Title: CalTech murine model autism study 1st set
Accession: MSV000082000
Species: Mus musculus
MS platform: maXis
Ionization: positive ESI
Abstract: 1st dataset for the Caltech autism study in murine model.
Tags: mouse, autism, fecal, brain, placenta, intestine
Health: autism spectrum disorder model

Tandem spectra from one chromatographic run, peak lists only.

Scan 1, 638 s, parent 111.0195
ms2 <- data.frame(mz = c(78.9984, 84.1169, 88.0041, 89.0012, 89.8777, 97.0074, 98.0055, 99.0090, 100.0119, 101.0104, 106.0147, 109.0188),
  height = c(26, 5, 100, 15, 6, 87, 16, 8, 50, 8, 33, 12))

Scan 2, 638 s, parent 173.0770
ms2 <- data.frame(mz = c(128.1041, 130.9295, 133.9287, 134.0135, 173.0773),
  height = c(8, 10, 6, 8, 100))

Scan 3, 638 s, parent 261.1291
ms2 <- data.frame(mz = c(80.9459, 117.9968, 175.1156, 184.0876, 187.9256, 189.9201, 196.8728, 229.9455, 244.1078, 245.1216, 261.1285),
  height = c(15, 10, 9, 9, 13, 10, 14, 14, 9, 10, 100))

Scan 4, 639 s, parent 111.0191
ms2 <- data.frame(mz = c(78.9986, 80.0010, 88.0039, 93.0003, 97.0071, 98.0090, 98.9576, 100.0121, 101.0095, 106.0142, 109.0174),
  height = c(71, 15, 100, 27, 41, 23, 9, 22, 22, 12, 22))

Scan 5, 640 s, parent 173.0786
ms2 <- data.frame(mz = c(133.9270, 137.9621, 154.9704, 173.0788),
  height = c(5, 7, 9, 100))

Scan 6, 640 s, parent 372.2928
ms2 <- data.frame(mz = c(111.1180, 124.0876, 152.9475, 180.9707, 217.8902, 226.8681, 253.1077, 268.3027, 300.9610, 326.2937, 370.1735, 370.2595, 370.3020, 372.2952),
  height = c(7, 9, 9, 12, 10, 8, 9, 35, 8, 14, 8, 10, 11, 100))

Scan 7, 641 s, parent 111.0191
ms2 <- data.frame(mz = c(78.9981, 83.9964, 87.0076, 88.0034, 89.0012, 91.0108, 93.0010, 93.9994, 97.0085, 97.9979, 100.0116, 101.0106, 106.0146, 109.0161),
  height = c(62, 14, 8, 100, 14, 9, 9, 9, 42, 9, 42, 25, 19, 22))

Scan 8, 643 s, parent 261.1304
ms2 <- data.frame(mz = c(80.9451, 110.9963, 164.1026, 193.0073, 205.0445, 218.8825, 219.9137, 220.8652, 236.9011, 239.8915, 243.8807, 259.2823, 261.1295),
  height = c(11, 7, 4, 11, 6, 7, 4, 10, 6, 5, 12, 6, 100))

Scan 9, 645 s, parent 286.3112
ms2 <- data.frame(mz = c(99.9840, 135.8215, 174.8988, 175.0360, 184.8860, 202.0864, 216.9391, 230.8650, 233.1894, 245.8789, 261.8969, 268.2972, 284.3429, 286.3099),
  height = c(12, 10, 12, 15, 9, 11, 9, 22, 11, 9, 12, 9, 13, 100))

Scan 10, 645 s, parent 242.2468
ms2 <- data.frame(mz = c(162.9051, 177.1068, 199.1103, 207.8887, 208.1602, 214.8910, 215.8751, 225.2369, 231.0937, 242.2487),
  height = c(12, 13, 7, 14, 9, 5, 7, 14, 16, 100))

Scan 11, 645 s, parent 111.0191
ms2 <- data.frame(mz = c(78.9965, 87.0046, 88.0041, 89.0005, 91.0080, 91.9900, 96.9706, 97.0091, 98.0127, 98.9071, 99.0056, 100.0139, 101.0107, 109.0149),
  height = c(26, 7, 100, 26, 10, 10, 9, 58, 10, 8, 7, 29, 30, 23))

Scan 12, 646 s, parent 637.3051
ms2 <- data.frame(mz = c(147.1141, 184.0719, 227.0464, 283.1039, 337.0207, 393.0859, 394.0882, 525.1796, 581.1927, 581.2449, 582.2402, 583.2753, 637.3071),
  height = c(11, 4, 4, 5, 42, 22, 5, 23, 4, 86, 31, 4, 100))

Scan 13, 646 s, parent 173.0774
ms2 <- data.frame(mz = c(130.0614, 131.0618, 153.9609, 163.9759, 173.0781),
  height = c(7, 8, 5, 10, 100))

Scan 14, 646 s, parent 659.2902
ms2 <- data.frame(mz = c(170.0687, 210.0546, 234.1658, 274.0557, 313.2015, 333.0438, 337.0280, 428.0358, 435.2964, 462.7531, 496.3117, 544.1476, 639.3109, 659.2924),
  height = c(7, 7, 8, 8, 8, 7, 8, 7, 7, 7, 8, 8, 11, 100))

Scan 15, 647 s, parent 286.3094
ms2 <- data.frame(mz = c(98.9751, 139.0149, 154.0652, 174.0533, 184.8866, 207.1345, 215.8885, 223.8764, 228.8936, 243.8803, 261.8932, 262.8922, 264.9631, 286.3101),
  height = c(10, 14, 11, 9, 22, 10, 11, 11, 8, 16, 14, 9, 13, 100))

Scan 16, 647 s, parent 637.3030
ms2 <- data.frame(mz = c(152.0441, 256.0839, 284.1957, 308.9284, 334.9330, 366.8524, 436.2673, 472.1366, 491.9552, 581.2313, 616.6297, 634.4180, 635.4321, 637.3047),
  height = c(13, 10, 10, 12, 11, 12, 10, 13, 12, 14, 12, 11, 10, 100))

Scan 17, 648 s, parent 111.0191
ms2 <- data.frame(mz = c(83.9952, 84.9951, 87.0890, 88.0038, 89.0011, 91.0060, 92.0032, 94.0375, 97.0115, 98.0053, 100.0104, 101.0128, 106.0134, 109.0178),
  height = c(20, 11, 12, 100, 17, 8, 9, 7, 39, 18, 21, 19, 33, 9))

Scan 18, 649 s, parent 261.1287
ms2 <- data.frame(mz = c(80.9467, 119.9873, 133.1018, 135.0037, 164.0956, 179.0938, 201.0735, 228.9688, 229.8640, 230.8756, 261.1306),
  height = c(8, 9, 8, 9, 5, 11, 10, 7, 11, 10, 100))

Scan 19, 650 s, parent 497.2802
ms2 <- data.frame(mz = c(123.1053, 168.0343, 184.0742, 242.8576, 246.8754, 378.0798, 430.1031, 441.2112, 494.3043, 494.5701, 494.9261, 495.5690, 495.6020, 497.2786),
  height = c(5, 4, 4, 4, 5, 6, 4, 12, 5, 6, 4, 11, 6, 100))

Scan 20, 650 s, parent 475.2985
ms2 <- data.frame(mz = c(87.0989, 165.1342, 251.0467, 267.3351, 307.1112, 308.1043, 363.1722, 364.1722, 395.1240, 417.7777, 419.2326, 420.2492, 431.1296, 475.2959),
  height = c(9, 12, 74, 9, 100, 12, 99, 15, 20, 11, 90, 15, 9, 85))

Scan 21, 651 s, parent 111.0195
ms2 <- data.frame(mz = c(78.9981, 83.9892, 88.0029, 89.0004, 97.0092, 97.1029, 98.0040, 98.9955, 100.0121, 101.0121, 106.0157, 111.0194),
  height = c(16, 7, 51, 13, 100, 5, 32, 9, 43, 7, 8, 16))

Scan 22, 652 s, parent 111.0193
ms2 <- data.frame(mz = c(83.9948, 88.0047, 88.0233, 89.0027, 91.0068, 93.9994, 97.0078, 98.0022, 100.0102, 101.0011, 101.0110, 105.0084, 109.0186),
  height = c(5, 64, 11, 33, 22, 9, 100, 19, 54, 9, 11, 11, 50))

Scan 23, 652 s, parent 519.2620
ms2 <- data.frame(mz = c(99.0436, 184.0750, 209.0828, 214.1684, 251.1314, 260.9998, 307.1113, 363.1644, 365.1720, 418.1824, 473.1922, 475.2989, 516.3955, 519.2597),
  height = c(5, 11, 6, 5, 4, 4, 4, 6, 4, 6, 4, 6, 17, 100))

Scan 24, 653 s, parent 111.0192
ms2 <- data.frame(mz = c(78.9976, 81.0005, 83.0574, 83.9970, 88.0032, 91.0067, 92.9993, 97.0093, 98.0025, 98.9195, 100.0139, 101.0089, 109.0186, 111.0200),
  height = c(30, 8, 9, 27, 100, 8, 8, 73, 24, 8, 56, 10, 71, 10))

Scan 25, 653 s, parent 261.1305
ms2 <- data.frame(mz = c(110.0694, 134.9667, 182.8923, 203.8646, 259.2750, 261.1312),
  height = c(10, 8, 8, 9, 7, 100))

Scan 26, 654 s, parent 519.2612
ms2 <- data.frame(mz = c(140.0631, 143.0907, 184.0718, 184.9447, 203.1304, 241.1295, 251.1401, 253.9125, 284.8566, 337.2556, 428.8489, 445.2202, 475.2982, 516.3973),
  height = c(50, 62, 64, 46, 48, 74, 46, 58, 56, 74, 54, 72, 100, 60))

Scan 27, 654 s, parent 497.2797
ms2 <- data.frame(mz = c(80.9481, 86.0956, 111.1100, 184.0713, 184.8964, 189.1509, 420.1779, 432.0189, 441.2192, 442.2653, 494.5674, 495.2675, 495.5734, 497.2762),
  height = c(13, 16, 13, 37, 16, 13, 12, 13, 24, 15, 41, 13, 14, 100))

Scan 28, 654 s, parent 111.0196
ms2 <- data.frame(mz = c(78.9976, 79.9942, 88.0036, 89.0031, 90.0098, 91.0047, 92.9992, 97.0093, 98.0007, 98.9966, 100.0095, 106.0129, 106.0692, 107.0112),
  height = c(10, 24, 100, 27, 11, 7, 10, 95, 10, 9, 9, 37, 5, 13))

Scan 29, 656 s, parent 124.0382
ms2 <- data.frame(mz = c(115.9628, 116.9686, 117.9770, 122.0210, 124.0384),
  height = c(2, 2, 2, 3, 100))

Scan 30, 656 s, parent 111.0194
ms2 <- data.frame(mz = c(78.9980, 83.9963, 84.9413, 87.9843, 88.0051, 89.0001, 97.0091, 98.0065, 99.0762, 99.8604, 100.0119, 101.0078, 106.0128, 109.0156),
  height = c(32, 10, 9, 5, 100, 11, 69, 20, 7, 6, 21, 9, 29, 21))

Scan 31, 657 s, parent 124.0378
ms2 <- data.frame(mz = c(80.0533, 82.9252, 84.0447, 84.9442, 96.8974, 115.9642, 124.0376),
  height = c(4, 2, 2, 2, 2, 2, 100))

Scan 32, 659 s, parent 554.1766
ms2 <- data.frame(mz = c(207.0320, 223.0623, 224.0677, 225.0428, 266.9972, 281.0514, 285.0052, 297.0802, 299.0599, 355.0698, 356.0711, 371.0984, 372.1016, 373.0948),
  height = c(14, 38, 8, 40, 15, 26, 12, 18, 35, 29, 13, 100, 13, 11))

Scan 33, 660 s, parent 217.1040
ms2 <- data.frame(mz = c(128.0091, 130.1019, 133.9074, 133.9267, 134.9096, 135.9250, 175.9919, 176.9532, 214.9403, 217.1050),
  height = c(8, 12, 5, 17, 6, 19, 6, 18, 8, 100))

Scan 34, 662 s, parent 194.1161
ms2 <- data.frame(mz = c(102.9512, 116.0004, 135.0416, 136.0462, 153.9315, 162.0096, 176.0714, 194.1193),
  height = c(11, 9, 25, 8, 10, 11, 5, 100))

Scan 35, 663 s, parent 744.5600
ms2 <- data.frame(mz = c(184.0725, 221.1400, 266.2798, 364.2595, 385.2756, 386.2778, 438.3133, 508.2835, 600.5135, 603.5303, 604.5388, 607.5093, 742.5505, 744.5538),
  height = c(100, 8, 16, 32, 65, 17, 8, 14, 9, 87, 36, 26, 9, 58))

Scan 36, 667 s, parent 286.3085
ms2 <- data.frame(mz = c(107.9662, 144.0977, 192.8817, 217.8832, 220.8633, 231.1253, 234.9029, 243.8808, 245.2620, 261.8954, 263.8928, 265.8922, 284.2912, 286.3094),
  height = c(12, 11, 10, 10, 21, 10, 18, 16, 12, 14, 18, 10, 14, 100))

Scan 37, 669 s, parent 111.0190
ms2 <- data.frame(mz = c(78.9985, 79.9961, 83.9983, 84.9462, 88.0049, 89.9975, 91.0060, 97.0078, 98.0040, 100.0108, 106.0076, 107.0115, 109.0196),
  height = c(16, 19, 25, 12, 54, 5, 12, 88, 23, 100, 5, 8, 44))

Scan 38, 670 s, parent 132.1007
ms2 <- data.frame(mz = c(86.0951, 87.1057, 100.0073, 109.0203, 111.0175, 115.0511, 118.0249, 120.0225, 128.0166, 132.1015),
  height = c(75, 4, 4, 7, 17, 3, 5, 4, 4, 100))

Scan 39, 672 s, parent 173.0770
ms2 <- data.frame(mz = c(117.9591, 126.9702, 133.9237, 161.9317, 173.0750),
  height = c(8, 5, 7, 8, 100))

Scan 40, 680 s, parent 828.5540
ms2 <- data.frame(mz = c(86.0936, 124.9985, 146.9810, 184.0707, 185.0761, 623.4876, 645.4902, 646.4896, 647.4884, 769.4727, 770.4849, 771.4932, 826.6522, 828.5540),
  height = c(10, 5, 15, 91, 6, 6, 18, 17, 6, 31, 12, 7, 5, 100))

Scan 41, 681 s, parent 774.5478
ms2 <- data.frame(mz = c(184.0727, 185.0761, 292.3024, 305.2907, 339.2898, 385.2764, 386.2778, 387.2751, 390.2784, 629.5085, 630.5460, 633.5324, 772.5947, 774.5403),
  height = c(100, 6, 7, 6, 10, 63, 6, 6, 19, 7, 6, 9, 18, 56))

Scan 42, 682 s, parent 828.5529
ms2 <- data.frame(mz = c(86.0962, 93.0712, 146.9772, 184.0721, 305.9819, 478.3358, 623.4973, 645.4835, 646.4904, 647.5014, 769.4829, 770.4828, 771.4783, 828.5519),
  height = c(16, 6, 8, 99, 7, 6, 9, 44, 15, 8, 25, 10, 7, 100))

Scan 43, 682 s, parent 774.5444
ms2 <- data.frame(mz = c(86.0952, 184.0719, 185.0795, 337.2723, 385.2739, 386.2836, 390.2774, 633.5215, 756.5621, 770.5045, 771.5329, 772.5227, 772.5819, 774.5540),
  height = c(8, 100, 12, 15, 50, 17, 22, 23, 9, 8, 12, 10, 25, 56))

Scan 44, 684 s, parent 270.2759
ms2 <- data.frame(mz = c(115.9691, 123.0392, 133.0756, 135.0069, 137.0436, 184.8928, 195.0986, 198.9580, 199.1135, 205.8820, 244.9641, 267.1879, 268.2581, 270.2784),
  height = c(11, 6, 8, 7, 13, 13, 5, 8, 6, 7, 8, 8, 4, 100))

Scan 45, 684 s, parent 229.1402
ms2 <- data.frame(mz = c(115.9578, 145.9524, 155.0667, 163.9380, 172.0853, 184.9805, 186.9799, 187.9823, 189.1115, 210.9169, 216.0373, 229.1399),
  height = c(14, 7, 11, 13, 10, 14, 26, 13, 6, 10, 12, 100))

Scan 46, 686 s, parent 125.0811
ms2 <- data.frame(mz = c(83.0583, 92.9462, 102.9533, 107.0621, 115.9641, 116.9711, 125.0811),
  height = c(8, 7, 8, 10, 26, 26, 100))

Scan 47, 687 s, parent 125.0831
ms2 <- data.frame(mz = c(78.0312, 79.0351, 101.9498, 115.9633, 116.9702, 118.9698, 125.0820),
  height = c(11, 9, 6, 57, 34, 11, 100))

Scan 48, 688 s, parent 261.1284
ms2 <- data.frame(mz = c(189.0902, 215.1027, 215.9823, 239.0247, 259.1372, 261.1312),
  height = c(6, 5, 5, 7, 14, 100))

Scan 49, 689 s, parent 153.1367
ms2 <- data.frame(mz = c(110.0269, 111.0904, 129.0121, 136.0168, 141.0131, 153.1387),
  height = c(8, 10, 4, 11, 9, 100))

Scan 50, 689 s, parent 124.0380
ms2 <- data.frame(mz = c(78.0318, 83.0623, 93.0190, 106.0257, 107.0719, 115.9626, 118.9736, 124.0380),
  height = c(2, 4, 3, 1, 2, 4, 2, 100))

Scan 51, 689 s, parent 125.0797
ms2 <- data.frame(mz = c(83.0584, 84.0519, 112.9534, 115.0253, 115.9612, 116.9712, 118.9287, 125.0804),
  height = c(21, 11, 10, 11, 12, 31, 8, 100))

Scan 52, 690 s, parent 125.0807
ms2 <- data.frame(mz = c(83.0570, 84.9613, 85.0720, 115.9551, 116.9717, 125.0820),
  height = c(15, 11, 15, 23, 10, 100))

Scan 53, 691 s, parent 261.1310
ms2 <- data.frame(mz = c(165.0906, 189.0917, 196.0051, 211.8893, 215.8982, 232.8751, 235.8936, 243.8926, 259.1372, 261.1332),
  height = c(12, 7, 11, 10, 7, 7, 9, 9, 5, 100))

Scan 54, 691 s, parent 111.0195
ms2 <- data.frame(mz = c(78.9981, 79.9978, 83.9963, 88.0039, 89.0038, 91.9999, 93.0025, 97.0099, 98.0016, 100.0090, 105.9960, 106.1460, 109.0181, 111.0183),
  height = c(100, 17, 44, 88, 14, 8, 17, 42, 34, 65, 11, 9, 80, 22))

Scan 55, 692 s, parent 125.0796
ms2 <- data.frame(mz = c(78.0317, 80.0484, 87.0636, 102.9521, 107.0828, 108.0092, 115.9632),
  height = c(68, 74, 49, 53, 43, 53, 100))

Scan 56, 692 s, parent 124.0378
ms2 <- data.frame(mz = c(78.0201, 115.9627, 124.0378),
  height = c(2, 5, 100))

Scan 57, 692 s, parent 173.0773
ms2 <- data.frame(mz = c(92.9017, 113.0360, 130.0594, 132.9346, 173.0772),
  height = c(6, 9, 7, 8, 100))

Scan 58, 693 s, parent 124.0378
ms2 <- data.frame(mz = c(78.0358, 84.0464, 115.9470, 115.9636, 124.0381),
  height = c(5, 3, 4, 4, 100))

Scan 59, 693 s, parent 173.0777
ms2 <- data.frame(mz = c(133.9283, 152.0480, 173.0768),
  height = c(19, 5, 100))

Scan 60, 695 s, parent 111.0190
ms2 <- data.frame(mz = c(78.9986, 83.9962, 87.9659, 88.0032, 97.0085, 100.0130, 101.0095, 108.9105, 109.0160, 111.0194),
  height = c(27, 8, 6, 89, 79, 100, 48, 9, 14, 13))
